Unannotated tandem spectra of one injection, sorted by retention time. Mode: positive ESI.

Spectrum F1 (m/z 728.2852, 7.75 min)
Mass = 728.2840, 651.1976, 595.1389, 593.1198, 549.0607, 535.0812, 506.9730, 505.0891, 493.0027, 475.0033, 463.0398, 461.0238, 460.9847, 460.9506, 446.9335, 401.0190, 400.9850, 386.9683, 341.0173, 327.0002, 326.9656, 312.9917
int = 100, 4, 16, 5, 20, 21, 5, 6, 4, 52, 10, 37, 7, 7, 4, 11, 26, 47, 4, 5, 4, 3

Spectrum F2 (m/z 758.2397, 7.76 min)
Mass = 758.2328, 698.0452, 637.0846, 565.0314, 563.0336, 534.9940, 534.9667, 520.9532, 503.0374, 502.9994, 475.0045, 462.9582, 460.9500, 446.9729, 446.9394, 415.0368, 386.9707, 355.0734, 327.0360, 326.9655, 281.0509, 184.0750
int = 100, 5, 8, 10, 4, 5, 6, 5, 6, 4, 5, 5, 10, 6, 4, 4, 7, 4, 4, 5, 5, 5

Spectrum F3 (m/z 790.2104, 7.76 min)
Mass = 790.2133, 669.0690, 669.0494, 608.9885, 595.0104, 583.0256, 580.9565, 548.9906, 536.9702, 535.0013, 534.9709, 522.9545, 520.9544, 508.9695, 506.9762, 475.0032, 462.9503, 461.9532, 460.9532, 446.9739, 386.9725, 184.0737
int = 100, 5, 5, 5, 8, 7, 6, 3, 5, 6, 6, 12, 23, 12, 7, 4, 5, 5, 13, 7, 9, 5

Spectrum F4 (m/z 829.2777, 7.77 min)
Mass = 829.2828, 788.3832, 785.0735, 744.4662, 638.0088, 635.1640, 622.1334, 618.0076, 594.9514, 585.9631, 566.0870, 565.0873, 551.4836, 548.9804, 520.9480, 518.1305, 461.9511, 460.9527, 326.9631, 270.9987, 268.9812, 59.0644
int = 100, 3, 4, 4, 3, 4, 5, 6, 3, 3, 3, 3, 3, 5, 6, 4, 14, 3, 3, 3, 4, 10

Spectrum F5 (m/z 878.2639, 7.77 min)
Mass = 878.2643, 759.1297, 699.0772, 668.9905, 657.0279, 655.0121, 654.9474, 640.9586, 626.9815, 608.9865, 596.9383, 594.9368, 582.9540, 580.9574, 566.9775, 534.9695, 520.9537, 460.9510, 446.9712, 386.9692, 326.9661, 312.9877
int = 100, 2, 2, 4, 3, 10, 2, 2, 3, 3, 2, 16, 4, 25, 3, 2, 10, 4, 4, 4, 2, 1

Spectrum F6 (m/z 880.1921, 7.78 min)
Mass = 686.9824, 670.9888, 657.0099, 654.9378, 596.9349, 595.9357, 594.9391, 582.9552, 581.9573, 580.9557, 568.9801, 522.9532, 521.9548, 520.9539, 462.9501, 446.9736, 445.1186, 429.0877, 386.9700, 371.1020, 355.0701, 341.0174
int = 14, 15, 43, 32, 54, 14, 36, 100, 29, 25, 15, 38, 15, 32, 15, 17, 17, 15, 20, 25, 27, 13

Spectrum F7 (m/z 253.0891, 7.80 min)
Mass = 253.0885, 195.0362, 152.9890, 134.9792, 116.9690, 114.9530, 88.9380, 59.0644
int = 12, 100, 3, 8, 89, 4, 3, 53

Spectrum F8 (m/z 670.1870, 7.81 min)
Mass = 670.1871, 668.0508, 610.0695, 609.9911, 595.9346, 591.4923, 577.1276, 563.0742, 523.4678, 461.9510, 447.9418, 429.0881, 425.3199, 400.9874, 355.0696, 341.0195, 295.1021, 281.0513, 266.9965, 221.0841, 207.0301, 147.0656
int = 100, 2, 3, 3, 6, 4, 3, 2, 3, 2, 2, 24, 3, 3, 20, 17, 3, 5, 2, 7, 3, 2

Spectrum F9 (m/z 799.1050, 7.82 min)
Mass = 799.1053, 781.0809, 605.0745, 587.0547, 579.5356, 411.0465, 393.0411, 217.0176
int = 21, 6, 33, 18, 4, 100, 3, 56

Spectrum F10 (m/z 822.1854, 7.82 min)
Mass = 822.1852, 701.0341, 626.9797, 613.0026, 594.9413, 582.9549, 580.9589, 566.9775, 549.4896, 523.4691, 521.0262, 520.9559, 506.9729, 492.9958, 460.9511, 446.9726, 446.9344, 432.9933, 387.0413, 386.9707, 372.9891, 312.9859
int = 100, 4, 4, 4, 6, 3, 16, 5, 3, 3, 3, 16, 5, 5, 11, 14, 2, 9, 3, 10, 8, 5

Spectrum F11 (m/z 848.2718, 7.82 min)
Mass = 848.2715, 608.9889, 594.9366, 577.5178, 575.5039, 551.5039, 549.4878, 522.9532, 519.1402, 503.1072, 460.9515, 445.1212, 429.0885, 415.0375, 371.1017, 355.0708, 341.0176, 297.0833, 281.0513, 266.9999, 223.0639, 221.0836
int = 100, 1, 1, 1, 2, 1, 2, 2, 4, 2, 1, 25, 16, 2, 37, 30, 10, 4, 7, 4, 2, 1

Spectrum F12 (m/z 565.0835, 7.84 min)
Mass = 565.0829, 371.0549, 353.0436, 329.0083, 310.9979, 268.9512, 195.0359, 116.9690
int = 10, 100, 3, 16, 6, 3, 27, 3

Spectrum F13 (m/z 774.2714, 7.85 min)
Mass = 774.2711, 655.1416, 617.5103, 609.0618, 595.0816, 565.0944, 535.0079, 523.0445, 521.0286, 475.0018, 461.0243, 460.9940, 460.9521, 446.9724, 432.9946, 401.0219, 400.9847, 386.9702, 372.9906, 341.0177, 327.0387, 326.9663
int = 100, 10, 10, 8, 6, 5, 20, 6, 24, 10, 8, 12, 29, 33, 6, 10, 10, 23, 4, 5, 5, 6

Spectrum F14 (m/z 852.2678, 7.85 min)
Mass = 852.2659, 792.4642, 616.1758, 506.9760, 492.9981, 460.9472, 447.1169, 446.9726, 432.9924, 386.9685, 374.1005, 373.0961, 372.9916, 372.9515, 371.1028, 359.0115, 357.0654, 356.0690, 326.9653, 312.9868, 299.0073, 239.0052
int = 100, 12, 10, 7, 7, 10, 8, 14, 13, 22, 6, 8, 20, 6, 8, 11, 13, 9, 7, 27, 16, 11

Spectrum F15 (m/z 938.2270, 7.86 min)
Mass = 938.2331, 714.9389, 702.9854, 700.9648, 670.9922, 658.9380, 657.0114, 656.9365, 654.9413, 642.9554, 596.9352, 595.9357, 594.9337, 582.9628, 522.9568, 520.9582, 460.9580, 446.9724, 400.9884, 386.9706, 371.1014, 355.0723
int = 100, 17, 9, 20, 14, 7, 9, 7, 22, 6, 23, 8, 11, 10, 8, 16, 6, 11, 6, 8, 7, 11

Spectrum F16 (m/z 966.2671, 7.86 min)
Mass = 966.2651, 714.9434, 700.9617, 654.9450, 594.9432, 520.9566, 491.0384, 460.9509, 449.0425, 446.9740, 415.0869, 402.9671, 388.9865, 386.9696, 372.9920, 328.9801, 326.9665, 312.9874, 297.0480, 270.9928, 268.9788, 252.9817
int = 100, 7, 5, 4, 2, 3, 2, 7, 2, 13, 2, 2, 2, 14, 5, 2, 10, 7, 3, 2, 2, 4

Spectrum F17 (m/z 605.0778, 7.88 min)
Mass = 605.0748, 411.0459, 313.2744, 217.0179
int = 12, 83, 3, 100

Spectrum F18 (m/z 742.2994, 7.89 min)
Mass = 742.2959, 707.5181, 689.5038, 665.2057, 623.1711, 617.5091, 563.1004, 549.0612, 535.0687, 535.0042, 521.0268, 491.0591, 489.0532, 475.0038, 463.0319, 461.0248, 460.9520, 446.9704, 415.0007, 401.0183, 400.9847, 386.9703
int = 100, 9, 7, 9, 6, 7, 6, 11, 7, 6, 7, 7, 8, 25, 6, 17, 10, 10, 9, 11, 20, 15

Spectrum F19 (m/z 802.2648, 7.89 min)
Mass = 802.2612, 785.1507, 749.4674, 742.4558, 715.4638, 669.1436, 623.0392, 594.9940, 581.0822, 580.9562, 577.0150, 563.0178, 550.9961, 534.9672, 520.9544, 506.9820, 462.9477, 460.9518, 446.9717, 386.9619, 326.9657, 312.9858
int = 100, 5, 12, 9, 5, 6, 6, 5, 5, 10, 6, 5, 5, 12, 29, 6, 11, 12, 12, 5, 12, 6

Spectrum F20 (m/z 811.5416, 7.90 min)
Mass = 811.5417, 617.5118, 217.0185
int = 60, 100, 51

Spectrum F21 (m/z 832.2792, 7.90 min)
Mass = 713.1821, 638.1560, 629.0580, 611.0738, 609.0607, 594.1624, 580.9554, 568.9927, 566.9801, 551.0594, 535.0071, 534.9703, 522.9567, 521.0226, 520.9531, 475.0024, 460.9520, 446.9366, 386.9689, 326.9661, 312.9873, 285.0475
int = 15, 39, 14, 13, 56, 14, 42, 22, 60, 18, 62, 25, 15, 16, 77, 17, 100, 14, 29, 22, 14, 16

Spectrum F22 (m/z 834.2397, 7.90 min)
Mass = 834.2427, 655.0120, 641.0339, 625.0394, 611.0610, 608.9827, 594.9680, 582.9525, 580.9575, 568.9729, 566.9770, 537.0046, 536.9648, 534.9692, 522.9537, 520.9536, 506.9724, 462.9453, 460.9524, 446.9694, 386.9696, 239.0000
int = 100, 4, 7, 3, 6, 3, 3, 5, 11, 5, 10, 8, 3, 4, 5, 13, 4, 5, 8, 5, 4, 4

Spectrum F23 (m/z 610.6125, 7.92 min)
Mass = 608.9829, 601.5342, 594.9714, 593.5134, 578.1256, 577.5282, 575.5021, 550.9960, 520.9498, 460.9527, 416.0365, 415.0396, 401.9865, 400.9843, 356.0718, 355.0689, 313.2712, 282.0510, 281.0513, 267.9980, 267.0045, 221.0787
int = 23, 100, 10, 9, 9, 25, 49, 25, 13, 12, 14, 13, 34, 21, 53, 74, 14, 18, 25, 14, 27, 11

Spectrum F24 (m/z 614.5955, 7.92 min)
Mass = 597.5363, 579.5265, 578.5226, 577.5198, 341.2971, 340.2936, 339.2900, 315.2805, 314.2776, 313.2739
int = 4, 100, 3, 3, 10, 12, 6, 9, 13, 7

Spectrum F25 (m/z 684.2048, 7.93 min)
Mass = 684.2014, 682.0392, 651.1449, 563.0747, 489.0553, 475.0033, 445.1202, 429.9665, 429.0881, 415.0365, 400.9842, 359.0291, 355.0695, 341.0178, 324.9868, 295.1037, 281.0513, 266.9989, 223.0638, 221.0840, 207.0319, 147.0656
int = 46, 7, 6, 5, 15, 11, 9, 4, 100, 7, 19, 9, 59, 49, 8, 17, 26, 16, 5, 29, 18, 11

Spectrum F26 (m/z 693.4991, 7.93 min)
Mass = 693.4987, 633.4763, 577.4520, 573.4571, 429.0882, 400.9839, 377.2371, 359.0271, 355.0702, 341.0176, 339.2211, 324.9863, 321.2110, 295.1948, 281.0500, 266.9980, 221.0840, 207.0317, 147.0655
int = 100, 75, 2, 2, 5, 5, 11, 3, 5, 7, 3, 3, 47, 11, 4, 4, 4, 3, 2

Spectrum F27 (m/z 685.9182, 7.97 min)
Mass = 491.0539, 431.0871, 430.0904, 429.0886, 402.9835, 357.0686, 356.0715, 355.0705, 343.0161, 342.0191, 341.0181, 295.1035, 283.0494, 282.0521, 281.0515, 268.9970, 266.9995, 223.0814, 222.0851, 221.0844, 207.0326, 147.0659
int = 11, 100, 59, 67, 15, 52, 34, 47, 44, 34, 43, 10, 16, 10, 21, 10, 13, 19, 14, 31, 18, 12

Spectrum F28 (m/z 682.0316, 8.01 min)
Mass = 682.0295, 665.4663, 664.0605, 644.9646, 638.0155, 627.9858, 624.3835, 622.2080, 622.1701, 622.0399, 621.0482, 609.3952, 604.0349, 603.5295, 592.3611, 553.3432, 460.9879, 428.0141, 427.0063, 387.9619, 386.9683, 281.0203
int = 13, 30, 7, 10, 17, 10, 7, 7, 14, 100, 10, 12, 60, 9, 47, 11, 8, 51, 32, 8, 16, 6

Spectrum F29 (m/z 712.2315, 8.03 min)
Mass = 712.2377, 695.2590, 652.1306, 591.1411, 565.5198, 551.5118, 517.0894, 503.1060, 453.3563, 443.0908, 443.0329, 439.3431, 429.0931, 429.0519, 425.3289, 411.3104, 401.0198, 400.9883, 386.9703, 327.0022, 267.0358, 267.0007
int = 100, 4, 2, 5, 10, 5, 8, 8, 3, 3, 6, 15, 2, 4, 7, 2, 3, 7, 5, 3, 3, 2

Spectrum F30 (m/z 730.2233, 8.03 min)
Mass = 730.2307, 712.0168, 670.0722, 670.0316, 669.9952, 655.9444, 655.9286, 595.9384, 594.9520, 581.9799, 536.0005, 535.9681, 534.9738, 521.9581, 507.0518, 460.9550, 446.9653, 400.9845, 386.9691, 341.0160, 326.9670, 59.0634
int = 100, 2, 2, 2, 9, 3, 3, 7, 2, 2, 3, 3, 2, 4, 4, 2, 2, 3, 2, 3, 3, 13

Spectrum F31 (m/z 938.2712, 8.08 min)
Mass = 938.2679, 819.1393, 728.9953, 717.0305, 715.0159, 668.9860, 668.9566, 656.9385, 654.9401, 642.9600, 640.9611, 626.9812, 596.9347, 594.9378, 580.9573, 520.9555, 506.9758, 460.9510, 446.9718, 386.9697, 372.9910, 326.9667
int = 100, 2, 1, 2, 8, 2, 2, 2, 12, 2, 10, 3, 3, 12, 12, 7, 3, 5, 5, 3, 1, 2

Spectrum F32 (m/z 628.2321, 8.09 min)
Mass = 628.2353, 611.2087, 447.1364, 373.1192, 372.1215, 371.1213, 299.1006, 298.1023, 297.1020, 296.1037, 295.1040, 283.0496, 281.0506, 225.0806, 224.0824, 223.0820, 222.0853, 221.0840, 209.0302, 208.0332, 207.0326, 147.0656
int = 100, 15, 3, 8, 6, 12, 6, 6, 18, 6, 6, 7, 3, 4, 5, 20, 10, 15, 8, 4, 6, 4

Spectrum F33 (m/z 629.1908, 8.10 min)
Mass = 629.1975, 612.2083, 610.9882, 582.9529, 374.1194, 373.1189, 372.1203, 371.1207, 299.0984, 298.1016, 297.1018, 296.1043, 284.0505, 283.0505, 225.0808, 224.0834, 223.0838, 222.0855, 221.0851, 210.0308, 209.0301, 207.0337
int = 100, 13, 4, 3, 4, 5, 8, 5, 4, 10, 10, 4, 4, 4, 3, 8, 14, 8, 7, 3, 7, 4

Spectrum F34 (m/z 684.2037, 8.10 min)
Mass = 684.2045, 682.0378, 489.0575, 475.0056, 445.1211, 429.0902, 400.9857, 359.0294, 355.0711, 341.0191, 324.9873, 295.1031, 281.0520, 266.9998, 221.0845, 207.0327, 147.0658, 73.0487
int = 100, 1, 2, 1, 1, 42, 3, 1, 19, 26, 1, 2, 5, 3, 8, 4, 2, 1

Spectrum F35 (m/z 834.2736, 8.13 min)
Mass = 834.2737, 715.1420, 669.0645, 655.0864, 595.0104, 581.0306, 535.0029, 534.9720, 521.0273, 520.9537, 506.9753, 492.9955, 461.0216, 460.9865, 460.9504, 446.9725, 446.9412, 432.9934, 401.0208, 400.9861, 386.9691, 327.0378
int = 100, 5, 4, 4, 5, 14, 7, 7, 7, 21, 13, 4, 4, 5, 21, 17, 6, 4, 5, 5, 11, 4

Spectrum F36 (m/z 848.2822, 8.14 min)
Mass = 655.0181, 641.0334, 608.9904, 603.5365, 594.9421, 582.9628, 580.9590, 577.5187, 575.5042, 568.9865, 566.9775, 551.5031, 549.4880, 534.9729, 522.9541, 520.9547, 506.9768, 462.9498, 460.9545, 446.9720, 386.9686, 312.9879
int = 11, 17, 14, 29, 11, 9, 50, 35, 100, 11, 26, 33, 86, 15, 11, 50, 14, 8, 28, 14, 20, 8

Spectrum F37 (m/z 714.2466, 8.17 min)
Mass = 714.2496, 654.1287, 563.1098, 503.0351, 489.0905, 443.1074, 429.0493, 415.0751, 415.0361, 400.9855, 386.9693, 383.1012, 355.0677, 341.0535, 341.0183, 327.0396, 327.0023, 312.9854, 269.0545, 267.0356, 253.0206, 221.0862
int = 100, 13, 7, 5, 9, 5, 7, 17, 7, 8, 7, 6, 6, 6, 14, 13, 5, 6, 5, 8, 8, 7

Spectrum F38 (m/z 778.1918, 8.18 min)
Mass = 778.1924, 761.6274, 743.6210, 717.9464, 715.9459, 473.3310, 460.9483, 447.0441, 446.9721, 432.9976, 419.0208, 387.0442, 386.9678, 372.9895, 359.0102, 327.0387, 327.0040, 312.9854, 299.0084, 253.0553, 239.0042, 221.0489
int = 100, 5, 31, 6, 7, 9, 5, 8, 8, 6, 5, 9, 11, 15, 11, 11, 6, 14, 12, 5, 6, 5

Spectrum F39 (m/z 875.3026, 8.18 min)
Mass = 875.2968, 858.7585, 857.7445, 840.7650, 681.0095, 624.0389, 608.9819, 604.5345, 602.5209, 601.5156, 595.9656, 581.9615, 578.5226, 577.5172, 577.0168, 576.5063, 575.4999, 521.9585, 520.9529, 326.9653, 268.9754, 59.0636
int = 100, 7, 3, 2, 4, 3, 2, 8, 31, 16, 3, 4, 26, 13, 2, 38, 16, 4, 4, 3, 2, 5

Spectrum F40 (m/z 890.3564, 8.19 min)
Mass = 890.3502, 771.2352, 669.1165, 625.0488, 623.0402, 609.0626, 609.0059, 594.9338, 591.5327, 580.9568, 579.0682, 537.0253, 535.0045, 534.9708, 520.9535, 475.0035, 460.9517, 386.9688, 372.9932, 326.9672, 312.9863, 252.9839
int = 100, 4, 7, 3, 10, 8, 3, 3, 3, 4, 3, 3, 15, 13, 3, 4, 12, 6, 3, 6, 3, 3

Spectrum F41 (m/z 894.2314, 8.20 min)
Mass = 701.0363, 671.0597, 640.9592, 628.9825, 626.9813, 610.9846, 597.0089, 596.9348, 594.9357, 582.9566, 580.9570, 566.9770, 536.9713, 522.9527, 521.9564, 520.9538, 506.9759, 462.9511, 460.9533, 448.9690, 446.9717, 386.9705
int = 30, 42, 28, 38, 39, 24, 30, 21, 64, 37, 100, 24, 37, 71, 28, 87, 29, 33, 53, 24, 66, 31

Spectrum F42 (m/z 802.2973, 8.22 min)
Mass = 802.3030, 749.4666, 725.2203, 715.4620, 593.1182, 563.0375, 551.0609, 549.0488, 535.0012, 521.0259, 520.9520, 477.0012, 476.0029, 475.0031, 461.0209, 460.9851, 460.9513, 446.9715, 400.9875, 386.9708, 327.0351, 326.9686
int = 100, 4, 6, 7, 4, 4, 7, 3, 7, 8, 7, 6, 3, 13, 6, 6, 18, 14, 7, 9, 3, 3

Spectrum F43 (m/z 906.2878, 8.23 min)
Mass = 906.2797, 727.1103, 699.0781, 657.0254, 655.0150, 654.9423, 640.9586, 608.9857, 596.9413, 594.9379, 582.9620, 580.9572, 566.9791, 534.9743, 520.9554, 506.9808, 460.9501, 446.9686, 386.9707, 372.9899, 326.9655, 252.9856
int = 100, 2, 2, 2, 8, 3, 3, 3, 2, 12, 2, 16, 3, 2, 6, 2, 3, 4, 4, 2, 2, 2

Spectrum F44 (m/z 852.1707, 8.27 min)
Mass = 789.9294, 616.1757, 608.9785, 594.9747, 594.9372, 582.9536, 580.9547, 578.5252, 567.9734, 534.9814, 521.0235, 520.9536, 506.9730, 460.9813, 460.9536, 446.9732, 433.0001, 387.0435, 386.9690, 372.9925, 327.0346, 312.9838
int = 26, 100, 22, 20, 23, 33, 47, 24, 19, 21, 23, 46, 29, 23, 44, 61, 26, 23, 53, 25, 22, 26

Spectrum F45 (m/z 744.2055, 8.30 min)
Mass = 744.2061, 503.1082, 475.0035, 429.0882, 415.0359, 400.9826, 359.0285, 355.0697, 341.0182, 326.9661, 299.0626, 295.1045, 281.0510, 266.9994, 221.0829, 207.0332, 147.0657
int = 100, 13, 1, 11, 7, 1, 1, 6, 8, 1, 1, 1, 16, 1, 3, 1, 2

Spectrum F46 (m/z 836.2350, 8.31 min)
Mass = 836.2312, 819.2129, 789.9301, 534.9648, 520.9556, 506.9770, 492.9991, 461.0228, 460.9533, 447.0428, 446.9716, 432.9937, 401.0204, 400.9863, 387.0412, 386.9690, 372.9907, 327.0385, 326.9680, 312.9865, 253.0559, 239.0051
int = 100, 3, 3, 2, 7, 4, 3, 3, 7, 4, 13, 5, 3, 4, 4, 11, 10, 4, 3, 6, 5, 4

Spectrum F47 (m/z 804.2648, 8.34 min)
Mass = 804.2631, 786.6695, 744.6227, 597.0829, 523.0261, 520.9506, 506.9718, 474.9994, 462.9479, 461.0199, 460.9525, 448.9703, 446.9705, 401.0229, 400.9850, 387.0424, 386.9692, 372.9893, 341.0146, 327.0373, 326.9679, 312.9864
int = 100, 4, 4, 4, 5, 4, 4, 5, 3, 4, 11, 5, 12, 4, 6, 4, 9, 4, 3, 5, 4, 6

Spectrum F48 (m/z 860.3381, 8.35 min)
Mass = 860.3374, 800.4369, 741.2061, 657.0760, 609.0606, 595.0036, 580.9606, 566.9833, 563.0382, 561.4852, 535.0062, 534.9733, 521.0241, 520.9533, 475.0035, 462.9462, 460.9505, 446.9703, 400.9832, 386.9653, 341.0181, 326.9672
int = 100, 4, 3, 2, 6, 4, 2, 2, 3, 3, 9, 5, 4, 6, 6, 3, 14, 4, 3, 4, 3, 3

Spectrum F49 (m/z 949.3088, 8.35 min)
Mass = 949.3038, 728.1550, 655.9371, 654.9489, 641.9630, 640.9540, 626.0443, 624.0333, 623.0397, 609.9802, 595.9388, 580.9708, 536.0057, 535.9711, 460.9459, 387.9669, 386.9730, 327.9700, 326.9644, 312.9881, 270.9892, 59.0635
int = 100, 1, 2, 2, 4, 2, 2, 4, 2, 2, 2, 1, 2, 3, 3, 3, 3, 2, 4, 2, 2, 4

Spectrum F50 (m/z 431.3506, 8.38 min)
Mass = 431.3521, 237.0830, 195.0359, 167.0701, 134.9784, 116.9683
int = 16, 100, 72, 3, 4, 22

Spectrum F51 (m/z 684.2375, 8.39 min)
Mass = 682.0312, 666.6404, 651.1392, 580.5368, 489.0536, 475.0030, 445.1181, 429.0888, 415.0371, 400.9855, 369.1231, 359.0298, 355.0702, 341.0182, 324.9865, 295.1030, 281.0513, 266.9990, 221.0837, 207.0317, 147.0654, 73.0494
int = 3, 4, 3, 3, 4, 4, 3, 100, 3, 9, 5, 4, 38, 59, 3, 9, 17, 8, 23, 11, 7, 4

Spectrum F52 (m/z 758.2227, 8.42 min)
Mass = 758.2200, 755.8204, 741.1951, 563.0734, 503.1060, 475.0031, 445.1200, 429.0875, 415.0357, 400.9849, 369.1224, 359.0286, 355.0696, 341.0173, 326.9657, 299.0621, 295.1033, 281.0510, 266.9990, 221.0840, 207.0321, 147.0655
int = 76, 11, 12, 6, 100, 10, 5, 78, 44, 8, 9, 6, 51, 45, 17, 14, 19, 80, 12, 32, 18, 17

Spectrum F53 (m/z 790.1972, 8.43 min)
Mass = 790.1964, 764.1753, 730.4285, 729.9972, 605.5466, 475.0764, 429.0836, 415.0685, 415.0372, 400.9848, 355.0696, 343.0179, 341.0538, 341.0179, 327.0378, 326.9993, 326.9646, 281.0508, 266.9995, 223.0820, 221.0841, 207.0709
int = 100, 19, 4, 3, 6, 3, 3, 5, 7, 3, 10, 3, 9, 8, 3, 4, 3, 11, 4, 3, 3, 3

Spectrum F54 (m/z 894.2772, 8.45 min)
Mass = 894.2717, 700.4975, 641.0327, 595.0133, 581.0312, 580.9575, 534.9766, 521.0266, 520.9550, 506.9752, 492.9955, 475.0061, 461.0243, 460.9496, 446.9711, 401.0168, 400.9865, 386.9677, 372.9914, 326.9666, 312.9874, 193.0531
int = 100, 5, 6, 3, 4, 5, 8, 3, 13, 8, 3, 3, 4, 8, 12, 6, 5, 9, 4, 3, 6, 3

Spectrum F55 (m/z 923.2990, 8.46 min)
Mass = 863.4875, 802.0743, 765.1793, 657.0031, 655.9406, 609.9987, 597.9478, 595.9326, 594.9443, 594.1638, 583.9515, 581.9569, 580.9444, 522.9553, 520.9495, 520.1348, 430.0901, 429.0918, 386.9659, 371.0982, 355.0690, 341.0170
int = 17, 18, 100, 19, 17, 17, 22, 29, 41, 17, 26, 37, 21, 19, 35, 20, 19, 21, 18, 24, 34, 17

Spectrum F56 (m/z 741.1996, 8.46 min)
Mass = 741.1913, 723.4613, 503.1064, 489.0643, 468.3742, 454.3691, 429.0894, 415.0351, 369.1174, 359.0251, 355.0703, 341.0164, 326.9650, 299.0613, 295.1083, 281.0507, 280.1887, 221.0973, 221.0824, 207.0327, 147.0663, 73.0491
int = 71, 3, 98, 3, 3, 3, 55, 18, 4, 8, 18, 31, 5, 4, 3, 100, 2, 3, 9, 8, 13, 2

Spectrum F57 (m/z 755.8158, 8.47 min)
Mass = 715.4467, 660.1451, 660.1253, 651.8119, 565.5238, 496.4126, 482.3953, 481.3761, 480.3074, 468.3886, 468.3688, 281.0548
int = 55, 12, 35, 59, 44, 41, 50, 40, 30, 20, 10, 100

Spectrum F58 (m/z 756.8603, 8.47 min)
Mass = 741.2002, 720.8909, 697.0447, 697.0145, 668.9489, 654.9501, 594.9512, 551.5000, 520.9512, 503.1359, 503.1035, 483.3822, 483.3598, 469.3416, 429.0875, 415.0378, 400.9904, 355.0715, 341.0189, 281.0523, 221.0829, 147.0669
int = 13, 13, 13, 42, 21, 23, 16, 34, 17, 14, 100, 25, 25, 14, 52, 61, 26, 40, 33, 93, 57, 14

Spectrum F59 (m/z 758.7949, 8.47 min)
Mass = 756.8171, 742.1970, 504.1081, 503.1073, 430.0902, 429.0890, 416.0382, 415.0369, 356.0713, 355.0706, 342.0190, 341.0181, 327.9666, 326.9663, 295.1031, 282.0513, 281.0510, 266.9993, 222.0848, 221.0843, 207.0323, 147.0655
int = 13, 13, 100, 76, 74, 68, 43, 43, 43, 51, 40, 51, 10, 15, 13, 64, 92, 10, 20, 37, 19, 21

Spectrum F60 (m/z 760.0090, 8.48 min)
Mass = 505.1056, 504.1089, 503.1079, 431.0879, 430.0909, 429.0894, 417.0359, 416.0389, 415.0375, 357.0688, 356.0715, 355.0707, 343.0164, 342.0193, 341.0183, 283.0489, 282.0514, 281.0510, 223.0819, 221.0844, 207.0325, 147.0655
int = 100, 50, 53, 70, 40, 52, 44, 25, 32, 40, 26, 42, 39, 29, 43, 60, 54, 80, 17, 35, 17, 20

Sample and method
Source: Homo sapiens
Run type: standard
Dataset: Metabolomics Workbench ST000662 - GNPS - Lipidomics of hormone-sensitive lipase variants
Tags: Metabolomics Workbench, ST000662, MS analysis
